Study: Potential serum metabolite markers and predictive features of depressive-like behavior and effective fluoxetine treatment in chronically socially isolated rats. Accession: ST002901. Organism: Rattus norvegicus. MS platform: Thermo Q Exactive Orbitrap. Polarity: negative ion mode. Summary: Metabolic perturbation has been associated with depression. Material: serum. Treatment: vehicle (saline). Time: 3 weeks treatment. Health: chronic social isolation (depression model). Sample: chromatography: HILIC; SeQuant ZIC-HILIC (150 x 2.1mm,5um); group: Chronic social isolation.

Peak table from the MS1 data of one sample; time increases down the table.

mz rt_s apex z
89.0470 1453 4.5e4 -
222.8917 1453 2.0e4 -
176.8269 1453 1.9e4 -
263.0084 1453 7.2e3 -
224.8887 1456 2.4e4 -
197.8528 1456 2.1e4 -
195.8558 1456 1.6e4 -
180.8630 1456 1.5e4 -
178.8660 1456 8.7e3 -
200.9202 1456 8.6e3 -
191.1086 1456 7.7e3 -
139.0048 1456 7.7e3 -
190.9104 1456 7.2e3 -
89.0339 1460 2.8e4 -
136.8733 1460 1.5e4 -
129.0571 1463 3.1e5 -
171.8353 1463 1.5e4 -
126.9372 1466 4.4e5 -
118.9054 1466 2.2e5 -
78.9595 1466 7.6e3 -
214.9711 1466 7.0e3 -
86.0002 1469 1.3e5 -
129.0570 1473 3.0e5 -
89.0026 1473 5.1e4 -
94.9815 1473 7.4e3 -
195.8377 1473 7.1e3 -
132.8691 1479 4.3e5 -
89.0474 1479 4.9e4 -
145.0518 1479 3.8e4 -
87.0207 1479 7.7e3 -
176.8182 1479 7.6e3 -
88.9888 1479 7.3e3 -
185.0131 1479 7.3e3 -
121.0308 1483 8.9e4 -
77.0157 1483 1.2e4 -
199.8504 1483 1.0e4 -
141.9136 1483 9.7e3 -
338.1975 1483 7.5e3 -
129.0571 1486 3.1e5 -
112.9911 1489 1.0e4 -
89.0480 1493 5.1e4 -
89.0425 1493 1.3e4 -
89.0224 1496 2.2e5 -
233.9581 1496 1.2e4 -
77.0156 1499 1.0e4 -
86.0002 1503 1.5e5 -
189.9324 1503 9.7e4 -
89.0350 1503 2.6e4 -
187.9531 1503 7.5e3 -
126.9372 1506 3.8e5 -
183.8490 1506 6.4e4 -
141.8691 1506 6.0e4 -
89.0475 1506 5.2e4 -
185.8461 1506 4.4e4 -
89.0017 1506 3.6e4 -
145.9429 1506 3.1e4 -
160.8401 1506 1.1e4 -
300.9627 1506 1.1e4 -
101.9529 1506 1.0e4 -
75.0090 1509 2.8e5 -
89.0025 1509 5.4e4 -
360.9741 1509 8.6e3 -
89.0352 1513 2.9e4 -
89.0032 1519 2.8e4 -
129.0207 1519 2.3e4 -
132.8691 1523 3.4e5 -
75.0090 1523 2.8e5 -
187.8432 1526 9.5e3 -
118.9054 1529 1.9e5 -
116.9085 1529 1.8e5 -
89.0464 1529 3.0e4 -
112.9910 1533 8.7e3 -
66.0097 1536 5.4e4 -
269.0253 1536 1.1e4 -
77.0156 1540 8.3e3 -
132.8691 1543 3.3e5 -
141.8691 1543 7.6e4 -
337.0127 1543 1.1e4 -
66.0098 1550 5.1e4 -
229.9526 1550 1.0e4 -
120.9025 1553 4.4e4 -
89.0142 1553 2.0e4 -
116.9085 1556 1.3e5 -
186.0464 1556 1.2e4 -
83.0255 1560 6.9e4 -
89.0470 1560 2.9e4 -
77.0156 1560 8.4e3 -
132.8691 1570 3.1e5 -
89.0386 1573 1.2e4 -
89.0114 1573 1.0e4 -
162.8471 1573 8.3e3 -
75.0090 1577 2.7e5 -
86.0002 1577 2.2e5 -
126.9372 1580 2.8e5 -
129.0571 1580 2.4e5 -
71.0139 1580 5.3e4 -
221.0127 1580 9.2e3 -
77.0156 1580 8.1e3 -
116.9085 1583 1.4e5 -
121.0308 1583 7.1e4 -
66.0097 1583 6.8e4 1
145.0518 1583 3.7e4 -
146.9695 1583 7.8e3 -
132.8691 1590 3.0e5 -
126.9372 1590 2.7e5 -
103.0412 1590 2.5e5 -
89.0222 1590 1.7e5 -
101.0254 1590 1.5e5 -
91.0293 1590 1.4e5 -
187.0427 1590 3.3e4 -
292.9865 1590 1.3e4 -
212.8648 1590 8.4e3 -
206.7897 1590 7.8e3 -
75.0090 1594 2.5e5 -
128.9344 1594 1.6e5 -
71.0139 1594 5.0e4 -
138.0320 1594 3.2e4 -
89.0347 1594 2.6e4 -
210.8678 1594 1.9e4 -
208.9351 1594 1.2e4 -
130.9587 1594 7.6e3 -
148.9811 1597 1.6e4 -
141.8691 1600 1.6e5 -
172.9587 1600 1.3e4 -
190.9504 1600 7.5e3 -
118.9054 1604 1.3e5 -
89.0083 1604 1.1e4 -
126.9372 1607 2.9e5 -
103.0411 1607 2.5e5 -
86.0002 1607 2.5e5 -
75.0090 1607 2.4e5 -
128.9343 1607 1.9e5 -
119.9483 1607 7.9e4 -
165.8375 1607 1.4e4 -
235.9539 1607 1.2e4 -
120.9025 1611 4.5e4 -
77.0157 1611 1.2e4 -
89.0421 1611 7.8e3 -
166.8340 1614 5.2e4 -
89.0350 1614 3.0e4 -
129.0570 1617 2.4e5 -
118.9054 1617 1.3e5 -
146.9842 1617 4.9e4 -
89.0028 1617 4.1e4 -
163.8738 1617 2.7e4 -
171.9479 1617 1.8e4 -
162.8330 1617 1.3e4 -
73.0296 1621 1.3e4 -
160.8361 1621 1.1e4 -
89.0471 1627 3.9e4 -
141.8691 1631 2.5e5 -
162.8471 1631 1.1e4 -
282.9578 1631 7.4e3 -
161.8768 1641 1.3e5 -
91.0293 1641 1.3e5 -
116.9085 1641 1.1e5 -
160.8511 1641 1.1e4 -
137.0256 1644 3.5e4 -
168.8879 1644 1.7e4 -
157.8843 1644 1.4e4 -
186.8984 1647 2.1e4 -
86.0002 1654 2.5e5 -
159.8797 1654 2.2e5 -
132.8691 1654 2.1e5 -
129.0571 1654 2.0e5 -
91.0292 1654 1.3e5 -
116.9085 1654 1.2e5 -
158.8477 1654 1.1e5 -
66.0097 1654 9.7e4 -
145.8633 1654 3.1e4 -
183.8988 1654 1.3e4 -
185.8664 1657 6.5e4 -
89.0028 1657 3.5e4 -
315.8332 1661 1.4e4 -
317.8302 1661 9.7e3 -
125.8744 1664 4.0e4 -
137.9063 1664 1.4e4 -
89.0472 1667 3.7e4 -
89.0157 1667 2.0e4 -
212.8852 1667 1.4e4 -
187.8528 1667 7.2e3 -
141.8691 1671 3.3e5 -
143.8662 1671 2.0e5 -
71.0139 1671 5.2e4 -
124.8925 1671 2.3e4 -
241.8992 1671 1.6e4 -
186.8649 1671 1.0e4 -
188.8954 1671 7.8e3 -
86.0002 1674 2.7e5 -
75.0090 1674 2.0e5 -
214.8806 1674 2.0e5 -
191.8559 1674 1.0e5 -
122.8955 1674 7.0e4 -
219.8458 1674 6.7e4 -
216.8771 1674 5.7e4 -
163.9093 1674 2.8e4 -
139.8740 1674 2.2e4 -
205.8402 1674 2.1e4 -
260.8159 1674 9.7e3 -
265.8509 1674 7.6e3 -
207.8373 1678 1.8e4 -
162.8474 1678 1.1e4 -
255.8223 1681 4.2e5 -
257.8194 1681 4.1e5 -
141.8692 1681 3.1e5 1
221.8429 1681 4.6e4 -
127.8715 1681 2.5e4 -
201.8223 1681 8.9e3 -
187.8717 1681 7.7e3 -
66.0097 1684 9.0e4 -
223.8399 1684 9.1e3 -
185.8965 1688 7.6e3 -
103.0412 1691 1.7e5 -
128.9344 1691 1.6e5 -
259.8161 1691 1.3e5 -
138.0320 1691 3.8e4 -
180.8798 1691 3.6e4 -
258.8189 1691 2.9e4 -
256.8221 1691 2.8e4 -
253.8269 1691 2.5e4 -
224.8275 1691 2.2e4 -
222.8303 1691 1.7e4 -
261.8129 1691 1.7e4 -
170.8850 1691 7.5e3 -
129.0571 1694 1.6e5 -
116.9085 1694 1.3e5 -
89.0474 1694 2.9e4 -
89.0340 1694 2.4e4 -
77.0157 1694 7.7e3 -
89.0073 1694 7.0e3 -
160.8508 1705 7.4e3 -
123.9032 1705 7.1e3 -
132.8691 1715 1.4e5 -
91.0293 1715 9.6e4 -
89.0021 1718 2.1e4 -
218.8768 1718 9.0e3 -
320.8416 1718 7.0e3 -
86.0002 1722 2.7e5 -
243.8993 1722 3.5e4 -
89.0346 1722 1.8e4 -
92.0351 1725 3.4e5 -
129.0571 1725 1.4e5 -
118.9054 1725 1.1e5 -
178.8813 1725 8.9e4 -
201.8028 1725 7.6e4 -
138.0321 1725 3.4e4 -
193.8162 1725 3.3e4 -
230.9972 1725 1.7e4 -
186.9153 1725 1.6e4 -
323.7355 1725 7.9e3 -
159.8462 1725 7.8e3 -
116.9085 1732 1.4e5 -
134.8959 1732 2.7e4 -
216.8813 1732 1.2e4 -
90.0284 1735 4.2e5 -
86.0002 1735 3.0e5 -
126.9372 1735 2.5e5 -
103.0411 1735 1.2e5 -
66.0097 1735 1.1e5 -
213.8899 1735 1.6e4 -
245.8948 1735 1.4e4 -
215.8866 1735 9.9e3 -
89.0349 1739 1.3e4 -
262.8830 1739 7.1e3 -
119.9483 1742 1.7e5 -
128.9345 1742 1.3e5 -
91.0293 1746 7.7e4 -
89.0477 1749 2.0e4 -
119.9483 1753 2.0e5 -
89.0019 1753 1.7e4 -
89.0342 1753 1.4e4 -
86.0002 1756 2.2e5 -
137.0258 1763 2.0e4 -
92.0352 1766 2.5e5 -
132.8691 1766 1.0e5 -
103.0412 1766 8.6e4 -
120.9025 1766 4.5e4 -
118.9054 1777 1.4e5 -
115.9221 1777 6.1e4 -
87.0094 1787 3.6e5 -
92.0352 1787 2.5e5 -
66.0098 1794 8.6e4 -
144.9246 1794 4.4e4 -
138.0320 1794 3.1e4 -
116.9085 1797 1.6e5 -
132.8691 1797 1.2e5 -
83.0255 1797 1.0e5 -
115.9221 1797 8.7e4 -
126.9372 1801 2.0e5 -
118.9054 1805 1.4e5 1
137.0258 1805 2.0e4 -
150.8877 1815 1.2e4 -
89.0475 1819 1.7e4 -
145.0518 1826 3.9e4 -
152.8848 1826 1.1e4 -
83.0255 1829 1.0e5 -
89.0478 1836 1.5e4 -
91.0043 1840 3.5e5 -
92.0352 1840 1.9e5 -
103.0411 1840 6.3e4 -
138.0321 1840 3.7e4 1
71.0139 1850 2.7e4 -
89.0337 1850 9.2e3 -
128.9345 1854 1.3e5 -
89.0470 1854 1.4e4 -
86.0002 1857 2.9e5 -
87.0094 1857 2.7e5 -
116.9085 1857 1.9e5 -
118.9055 1857 1.8e5 -
115.9221 1857 1.1e5 -
83.0255 1857 1.0e5 -
66.0097 1857 1.0e5 -
75.0090 1857 9.1e4 -
144.9246 1861 5.6e4 -
71.0139 1861 3.1e4 -
89.0023 1861 1.5e4 -
89.0149 1861 9.7e3 -
137.0257 1865 1.6e4 -
89.0344 1865 1.1e4 -
134.8961 1868 1.2e5 -
91.0043 1879 3.1e5 -
89.0475 1886 1.2e4 -
91.0043 1890 3.0e5 -
66.0097 1890 9.4e4 -
144.9246 1890 5.8e4 -
86.0002 1893 2.8e5 -
87.0094 1893 2.8e5 -
92.0352 1893 1.8e5 -
83.0255 1893 9.6e4 -
75.0090 1893 9.3e4 -
103.0412 1893 5.8e4 -
138.0321 1893 3.6e4 -
61.9861 1893 8.1e3 -
91.0042 1897 2.7e5 -
89.0027 1900 1.5e4 -
91.0294 1907 4.6e4 -
115.9221 1911 1.2e5 -
75.0090 1911 8.3e4 -
144.9246 1914 6.1e4 -
87.0094 1918 2.6e5 -
89.0479 1921 1.4e4 -
89.0342 1921 9.7e3 -
128.9345 1943 1.1e5 -
92.0352 1950 1.6e5 -
91.0043 1961 3.1e5 -
92.0352 1961 1.7e5 -
